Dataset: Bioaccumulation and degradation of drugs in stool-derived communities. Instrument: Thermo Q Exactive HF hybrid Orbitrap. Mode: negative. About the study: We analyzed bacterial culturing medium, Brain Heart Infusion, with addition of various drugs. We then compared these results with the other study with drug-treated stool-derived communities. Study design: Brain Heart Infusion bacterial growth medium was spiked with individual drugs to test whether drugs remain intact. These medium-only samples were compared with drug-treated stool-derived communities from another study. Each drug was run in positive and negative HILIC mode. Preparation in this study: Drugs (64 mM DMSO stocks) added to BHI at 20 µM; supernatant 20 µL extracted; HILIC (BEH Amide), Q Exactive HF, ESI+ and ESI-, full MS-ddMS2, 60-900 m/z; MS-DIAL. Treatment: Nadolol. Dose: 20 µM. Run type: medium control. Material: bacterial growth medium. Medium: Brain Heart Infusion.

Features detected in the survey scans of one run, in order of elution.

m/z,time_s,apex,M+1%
374.140,133,2.2e5,-
581.227,133,2.1e5,-
185.031,133,2.1e5,-
226.108,133,1.8e5,-
384.169,133,1.6e5,-
74.536,133,1.5e5,-
248.104,133,1.4e5,-
393.214,133,1.4e5,-
74.535,133,1.3e5,-
290.139,134,7.7e5,-
326.115,134,4.8e5,-
372.144,134,4.7e5,-
185.165,134,3.9e5,-
328.113,134,3.7e5,-
261.055,134,3.5e5,-
72.942,134,3.4e5,-
264.099,134,2.4e5,-
135.894,134,2.2e5,-
377.150,134,1.4e5,-
136.891,134,6.3e5,-
70.945,134,5.8e5,-
327.135,134,5.7e5,-
368.102,134,5.5e5,-
332.125,134,5.2e5,-
140.975,134,4.5e5,-
142.972,134,4.4e5,-
195.976,134,3.4e5,-
87.972,134,3.1e5,-
193.979,134,2.6e5,-
197.973,134,1.6e5,-
301.983,134,1.3e5,-
82.971,135,1.2e6,-
329.127,135,1.0e6,20
89.969,135,1.7e5,-
226.048,135,1.5e5,-
125.946,135,1.3e5,-
251.059,135,5.0e5,-
174.946,135,3.6e5,-
236.929,135,2.4e5,-
154.849,135,1.7e5,-
117.018,135,1.5e6,-
200.067,135,1.0e6,-
221.024,135,9.1e5,-
328.094,135,7.9e5,-
238.041,135,7.0e5,-
231.098,135,6.3e5,-
170.056,135,5.7e5,-
429.182,135,5.7e5,-
159.845,135,4.6e5,-
334.177,135,4.5e5,-
423.181,135,4.2e5,-
290.104,135,4.1e5,-
183.082,135,3.4e5,-
279.099,135,3.2e5,-
265.083,135,3.0e5,-
172.957,135,1.9e5,-
146.045,135,1.6e5,-
160.061,135,1.6e5,-
286.141,136,1.5e6,-
369.178,136,1.4e6,20
205.839,136,1.3e6,-
182.031,136,1.3e6,-
245.114,136,1.1e6,14
207.836,136,1.1e6,-
252.057,136,1.0e6,-
488.262,136,8.9e5,-
217.029,136,8.5e5,-
300.156,136,8.0e5,-
370.154,136,6.8e5,20
362.185,136,6.6e5,25
320.102,136,6.5e5,-
152.002,136,6.4e5,-
527.192,136,6.1e5,-
247.049,136,5.7e5,-
330.167,136,5.7e5,-
167.001,136,4.9e5,-
164.874,136,4.8e5,-
228.037,136,4.7e5,-
449.181,136,4.7e5,-
209.833,136,4.5e5,-
212.056,136,4.1e5,-
483.246,136,4.0e5,-
125.872,136,3.7e5,-
491.215,136,3.6e5,-
322.118,136,3.4e5,-
247.076,136,3.4e5,-
252.112,136,3.4e5,-
254.067,136,3.3e5,-
462.246,136,3.2e5,-
164.798,136,3.2e5,-
319.094,136,3.1e5,-
217.083,136,2.9e5,-
386.157,136,2.8e5,-
498.222,136,2.8e5,-
328.151,136,2.5e5,-
322.098,136,2.4e5,-
245.078,136,2.2e5,-
425.193,136,2.2e5,-
115.039,136,1.9e5,-
88.003,136,1.7e5,-
443.287,136,1.6e5,-
247.039,136,1.5e5,-
124.991,136,1.5e5,-
479.264,136,1.5e5,-
373.188,136,1.4e5,-
409.166,136,1.4e5,-
193.091,136,1.3e5,-
405.155,136,1.5e6,17
466.231,136,6.2e5,-
158.082,136,5.6e5,-
231.932,136,5.0e5,-
316.151,136,4.8e5,-
442.231,136,4.0e5,-
112.039,136,2.5e5,-
257.114,136,2.5e5,-
301.141,136,2.1e5,-
355.162,136,2.1e5,-
285.000,136,1.8e5,-
200.092,136,1.4e5,-
314.209,137,1.1e6,-
215.067,137,5.9e5,-
457.163,137,4.3e5,-
95.807,137,3.5e5,-
239.059,137,3.4e5,-
95.809,137,2.7e5,-
331.207,137,2.4e5,-
196.072,137,2.3e5,-
415.202,137,2.2e5,-
105.018,137,1.5e5,-
279.012,137,9.6e5,-
249.088,137,5.5e5,-
208.113,137,4.6e5,-
360.977,137,4.3e5,-
116.050,137,3.7e5,-
240.001,137,3.5e5,-
236.104,137,2.8e5,-
163.482,137,2.6e5,-
164.663,137,2.6e5,-
204.079,137,1.6e5,-
406.118,137,1.3e6,-
238.004,137,1.2e6,-
467.191,137,1.2e6,22
445.128,137,1.2e6,-
184.072,137,7.1e5,-
241.038,137,5.9e5,-
165.068,137,5.1e5,-
210.077,137,4.8e5,-
551.320,137,4.6e5,37
310.002,137,2.3e5,-
291.146,138,1.5e6,16
417.226,138,1.2e6,24
242.078,138,6.2e5,-
451.068,138,5.2e5,-
120.927,138,4.7e5,-
454.967,138,4.2e5,-
535.030,138,4.1e5,-
238.131,138,3.2e5,-
405.927,138,2.7e5,-
543.190,138,2.4e5,-
62.009,138,2.3e5,-
62.008,138,2.2e5,-
551.153,138,2.1e5,-
456.237,138,1.6e5,-
397.246,138,7.6e5,16
499.917,138,6.6e5,-
431.230,138,5.6e5,22
583.879,138,4.4e5,-
410.170,138,4.1e5,-
288.084,138,3.5e5,-
370.815,138,3.5e5,-
257.162,138,3.3e5,-
342.178,138,2.9e5,-
501.916,138,2.8e5,-
303.167,138,2.8e5,-
288.851,138,2.7e5,-
333.122,138,2.4e5,-
211.062,138,2.2e5,-
300.135,138,2.1e5,-
257.068,138,1.8e5,-
151.060,139,1.4e6,-
363.179,139,9.8e5,-
214.919,139,3.4e5,-
337.152,139,3.4e5,-
456.774,139,1.9e5,-
372.812,139,1.8e5,-
375.060,139,1.7e5,-
202.892,139,1.3e5,-
464.805,139,1.3e6,-
261.124,139,1.2e6,13
548.767,139,8.9e5,-
291.099,139,8.1e5,19
247.112,139,6.4e5,-
298.010,139,5.1e5,-
466.803,139,5.0e5,-
632.728,139,4.5e5,-
550.765,139,4.4e5,-
465.933,139,3.8e5,-
164.111,139,3.7e5,-
634.727,139,2.6e5,-
716.690,139,2.4e5,-
345.086,139,1.8e5,-
538.737,139,1.8e5,-
383.970,139,1.4e5,-
299.138,140,7.5e5,-
381.972,140,6.2e5,-
425.204,140,4.9e5,25
200.067,140,4.7e5,-
549.895,140,3.3e5,-
131.084,140,2.5e5,-
176.092,140,2.3e5,-
717.818,140,1.6e5,-
439.220,140,1.5e5,-
197.066,140,8.1e5,9
224.115,140,3.0e5,-
170.056,140,2.8e5,-
454.776,140,1.9e5,-
293.151,140,6.6e5,15
429.218,140,4.9e5,17
243.062,140,4.8e5,-
468.148,140,2.2e5,-
282.156,140,2.2e5,-
196.947,140,2.0e5,-
211.082,140,1.8e5,-
311.102,141,1.0e6,13
318.157,141,8.4e5,-
119.034,141,7.3e5,-
310.151,141,6.9e5,14
332.165,141,4.3e5,-
364.163,141,3.4e5,-
395.063,141,1.7e5,-
333.178,141,6.0e5,-
287.172,141,4.5e5,-
237.099,141,3.4e5,-
498.203,141,1.7e5,-
379.209,141,1.6e5,-
344.219,142,1.4e6,17
210.124,142,5.3e5,-
185.045,142,3.9e5,-
228.137,142,2.1e5,-
389.195,142,1.6e5,-
330.204,142,1.4e6,14
360.131,142,5.7e5,-
357.214,142,4.9e5,16
362.175,142,2.4e5,-
218.103,142,2.0e5,-
274.023,142,1.9e5,-
346.162,142,1.8e5,-
183.041,142,1.6e5,-
94.980,142,1.6e5,-
279.099,142,1.4e5,-
260.071,142,1.4e5,-
113.024,142,1.2e6,-
527.247,142,1.1e6,23
265.989,142,1.0e6,-
229.083,142,8.7e5,-
256.059,142,8.1e5,-
71.013,142,7.8e5,-
361.107,142,6.7e5,13
101.024,142,5.9e5,-
210.088,142,5.3e5,-
201.088,142,5.3e5,-
336.170,142,5.2e5,-
348.160,142,5.1e5,-
406.104,142,4.8e5,-
364.188,142,4.7e5,20
61.987,142,4.4e5,-
401.241,142,4.3e5,-
491.194,142,4.2e5,26
448.230,142,4.1e5,-
360.099,142,4.1e5,-
128.071,142,4.1e5,-
377.193,142,4.0e5,-
267.986,142,4.0e5,-
172.061,142,3.9e5,-
537.304,142,3.2e5,-
272.125,142,3.1e5,-
194.012,142,3.0e5,-
389.182,142,2.9e5,-
284.071,142,2.9e5,-
356.138,142,2.9e5,-
334.177,142,2.7e5,-
454.268,142,2.7e5,-
399.189,142,2.5e5,-
180.899,142,2.5e5,-
231.098,142,2.3e5,-
385.246,142,2.2e5,-
355.162,142,2.0e5,-
317.021,142,1.9e5,-
492.257,142,1.8e5,-
240.099,142,1.8e5,-
140.985,142,1.7e5,-
206.057,142,1.6e5,-
424.122,142,1.4e5,-
687.421,142,1.4e5,-
415.256,142,1.4e5,-
123.056,142,1.3e5,-
266.088,143,9.9e5,-
545.283,143,8.1e5,24
143.034,143,6.9e5,-
254.067,143,6.7e5,19
480.257,143,4.7e5,27
87.008,143,4.3e5,-
366.046,143,4.0e5,-
220.082,143,4.0e5,-
324.193,143,3.7e5,-
350.172,143,3.6e5,29
501.304,143,3.5e5,-
371.230,143,3.4e5,-
354.126,143,3.0e5,-
275.089,143,3.0e5,-
427.256,143,2.9e5,-
235.072,143,2.3e5,-
258.056,143,2.2e5,-
615.315,143,2.2e5,-
243.146,143,2.1e5,-
94.994,143,2.0e5,-
286.141,143,2.0e5,-
429.272,143,1.9e5,-
311.108,143,1.9e5,-
366.125,143,1.7e5,-
257.114,143,1.7e5,-
182.996,143,1.4e5,-
334.076,143,1.4e5,-
174.040,143,1.1e6,-
551.284,143,9.8e5,29
279.135,143,9.6e5,14
296.099,143,9.2e5,-
356.183,143,8.0e5,13
189.040,143,7.1e5,-
201.124,143,6.4e5,-
364.128,143,5.6e5,-
819.427,143,4.9e5,45
399.163,143,4.8e5,-
283.069,143,4.1e5,-
387.150,143,3.9e5,19
395.167,143,3.3e5,-
453.236,143,3.0e5,-
313.114,143,2.9e5,-
174.077,143,2.2e5,-
147.066,143,2.0e5,-
211.072,143,2.0e5,-
452.215,143,1.8e5,-
277.071,143,1.8e5,-
74.024,143,1.7e5,-
440.252,143,1.6e5,-
241.094,144,5.2e5,-
393.200,144,3.1e5,-
367.154,144,1.7e5,-
246.088,144,1.6e5,-
152.048,144,1.4e5,-
226.131,144,6.2e5,-
534.297,144,3.8e5,-
514.325,144,2.4e5,-
525.305,144,1.9e5,-
190.928,145,7.2e5,-
146.938,145,4.6e5,-
298.177,145,2.4e5,-
420.235,145,1.6e5,-
253.119,145,1.4e5,-
573.362,145,1.4e6,26
502.325,145,1.0e6,-
310.078,145,9.9e5,11
188.056,145,8.6e5,-
728.346,145,7.7e5,38
431.288,145,4.4e5,-
633.326,145,4.3e5,-
335.182,145,3.8e5,-
417.199,145,3.7e5,-
157.061,145,3.3e5,-
137.986,145,2.6e5,-
329.133,145,2.3e5,-
71.544,145,1.5e5,-
71.545,145,1.4e5,-
219.044,145,7.5e5,-
349.173,145,3.5e5,-
368.120,145,2.8e5,-
447.246,145,2.0e5,-
251.117,145,1.9e5,-
374.087,145,1.9e5,-
337.126,145,1.7e5,-
267.010,145,1.7e5,-
369.214,145,1.6e5,-
100.003,145,1.6e5,-
387.225,146,1.0e6,28
146.045,146,9.9e5,-
202.072,146,7.4e5,-
98.024,146,5.0e5,-
343.199,146,4.4e5,18
201.051,146,4.3e5,-
241.083,146,4.0e5,-
516.250,146,3.5e5,-
370.136,146,3.1e5,-
326.109,146,3.0e5,-
513.304,146,2.6e5,-
399.108,146,2.6e5,-
484.278,146,1.9e5,-
126.055,146,1.9e5,-
159.029,146,1.8e5,-
178.976,146,1.6e5,-
315.120,146,1.5e5,-
